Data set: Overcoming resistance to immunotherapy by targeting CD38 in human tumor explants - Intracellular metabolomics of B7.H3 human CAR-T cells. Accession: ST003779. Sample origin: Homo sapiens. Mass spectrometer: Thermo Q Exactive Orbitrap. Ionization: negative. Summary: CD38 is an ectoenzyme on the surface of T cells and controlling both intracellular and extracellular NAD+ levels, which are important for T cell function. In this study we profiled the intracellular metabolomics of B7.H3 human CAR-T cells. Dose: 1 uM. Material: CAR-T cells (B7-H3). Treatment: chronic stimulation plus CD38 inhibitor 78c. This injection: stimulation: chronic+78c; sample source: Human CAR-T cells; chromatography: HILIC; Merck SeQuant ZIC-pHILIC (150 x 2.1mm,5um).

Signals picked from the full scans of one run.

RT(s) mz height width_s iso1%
8 94.980 1.6e7 48 -
38 106.041 1.3e7 5 5
38 107.036 1.0e7 5 4
38 132.057 6.9e6 5 -
38 145.052 6.7e6 5 -
38 131.036 5.0e6 5 -
38 148.051 4.9e6 5 -
38 121.052 4.4e6 5 -
38 163.062 4.3e6 5 -
38 122.036 4.2e6 5 -
38 171.067 4.0e6 5 -
38 118.041 3.8e6 5 -
38 134.036 3.6e6 5 -
38 133.052 3.3e6 5 -
38 157.052 3.2e6 5 -
38 175.062 3.2e6 5 -
38 109.040 3.2e6 5 -
38 136.051 3.1e6 5 -
38 159.067 3.0e6 5 -
38 172.958 2.8e6 5 -
38 147.067 2.6e6 5 -
38 120.056 2.5e6 5 -
38 189.078 2.4e6 5 -
38 130.041 2.4e6 5 -
38 162.067 2.2e6 5 -
38 119.025 2.1e6 5 -
38 150.067 2.1e6 5 -
38 186.078 1.8e6 5 -
38 202.073 1.8e6 5 -
38 177.078 1.8e6 5 -
38 187.062 1.8e6 5 -
38 161.047 1.8e6 5 -
38 160.051 1.8e6 5 -
38 232.924 1.6e6 5 -
56 106.041 3.2e6 5 5
95 885.552 3.1e6 10 53
95 748.531 1.6e6 15 41
100 339.199 1.9e6 15 21
101 283.263 3.1e7 14 18
101 325.183 1.3e7 14 20
102 255.232 5.0e7 16 17
102 311.168 3.4e7 13 18
102 309.173 2.4e6 12 16
102 374.244 1.8e6 13 24
103 298.942 3.7e7 9 4
103 297.152 3.6e7 13 18
103 265.147 1.2e7 12 13
104 283.110 2.0e6 10 17
106 106.041 5.5e6 5 5
106 107.036 4.6e6 5 -
106 132.056 2.5e6 5 -
106 145.052 2.4e6 5 -
106 109.040 2.2e6 5 -
106 121.052 1.9e6 5 -
106 148.051 1.7e6 5 -
106 163.062 1.7e6 5 -
107 413.196 1.8e6 15 30
108 239.059 2.3e6 12 -
109 94.980 1.7e7 9 -
118 157.123 1.9e7 7 10
118 165.040 1.2e7 8 4
120 94.980 1.8e7 13 -
120 171.139 5.9e6 13 11
121 192.048 1.3e7 8 12
121 333.091 1.2e7 8 17
121 289.101 2.8e6 8 16
122 94.980 1.5e7 5 -
123 143.107 1.2e7 12 9
125 177.030 2.0e6 13 8
127 242.176 2.1e6 7 14
128 94.980 1.8e7 10 -
129 129.092 1.4e7 6 8
129 195.029 2.1e6 7 10
131 147.056 3.0e6 7 8
131 297.134 2.8e6 6 17
132 153.022 6.2e7 12 4
132 106.041 1.9e7 5 5
132 165.066 1.6e7 24 9
132 107.036 1.5e7 5 -
132 115.076 1.0e7 13 5
132 145.052 1.0e7 3 -
132 132.056 9.5e6 3 -
132 121.052 6.7e6 3 -
132 171.067 5.3e6 3 -
132 148.051 4.8e6 3 -
132 109.040 4.4e6 8 5
132 163.062 4.3e6 5 -
132 157.051 4.1e6 3 -
132 131.036 4.0e6 6 -
132 159.067 4.0e6 3 -
132 118.041 3.7e6 3 -
132 175.062 3.6e6 3 -
132 133.052 3.0e6 3 -
132 122.036 2.8e6 5 -
132 120.056 2.7e6 5 -
132 134.036 2.7e6 5 -
132 136.051 2.7e6 5 -
132 147.067 2.7e6 5 -
132 130.041 2.6e6 3 -
132 200.094 2.5e6 3 -
